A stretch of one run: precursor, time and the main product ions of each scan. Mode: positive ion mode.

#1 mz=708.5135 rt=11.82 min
439.204:15 495.266:67 496.272:22 551.331:90 552.338:35 607.392:100 608.396:42 663.456:85 664.457:52 665.456:6

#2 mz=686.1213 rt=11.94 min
417.242:7 423.267:7 452.287:5 463.365:5 481.314:8 539.357:5 670.774:6 671.119:12 683.439:6 686.119:100

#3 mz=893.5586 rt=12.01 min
539.243:100 540.244:27 541.248:8 583.230:4 584.229:2 610.259:2 614.240:2 615.258:25 616.260:12 893.558:41

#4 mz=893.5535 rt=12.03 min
538.229:1 539.243:100 540.247:38 541.250:6 583.226:3 614.252:3 615.259:27 616.261:12 617.266:2 893.555:38

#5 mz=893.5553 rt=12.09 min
538.232:2 539.243:100 540.245:35 541.248:6 583.232:4 614.252:4 615.259:32 616.263:12 617.270:2 893.555:43

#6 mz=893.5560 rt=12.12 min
538.238:2 539.243:100 540.246:34 541.248:6 583.230:3 614.248:3 615.259:25 616.263:10 617.265:2 893.556:34

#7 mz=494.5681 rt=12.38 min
492.547:12 494.567:100

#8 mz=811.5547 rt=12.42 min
534.265:27 535.150:2 535.182:2 535.271:79 536.275:31 537.274:7 811.553:100

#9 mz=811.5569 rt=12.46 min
462.241:1 534.263:25 535.271:83 536.275:26 537.274:7 808.650:1 809.632:1 811.554:100

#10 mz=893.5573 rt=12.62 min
539.241:100 540.241:42 541.244:8 583.230:4 584.228:3 614.245:5 615.257:45 616.259:19 617.267:5 893.555:68

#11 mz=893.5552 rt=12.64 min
539.242:100 540.246:41 541.247:5 583.228:6 584.241:3 614.243:4 615.258:63 616.259:21 617.260:6 893.555:87

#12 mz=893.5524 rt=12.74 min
539.243:100 540.245:34 541.243:5 583.236:3 584.237:3 614.250:4 615.257:50 616.260:19 617.268:4 893.557:51

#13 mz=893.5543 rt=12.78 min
539.241:100 540.247:37 541.252:9 583.223:7 614.250:6 615.260:52 616.261:17 893.554:51

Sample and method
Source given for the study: food metagenome
Instrument: maXis
Method: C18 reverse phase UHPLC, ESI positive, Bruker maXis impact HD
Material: Yogurt_fruit_variety_whole_milk
Extract: ethanol-water (19:1)
Setting: solid material, frozen
Food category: food_source_complex
Study: GFOP - Food - Beverage - Data set 1
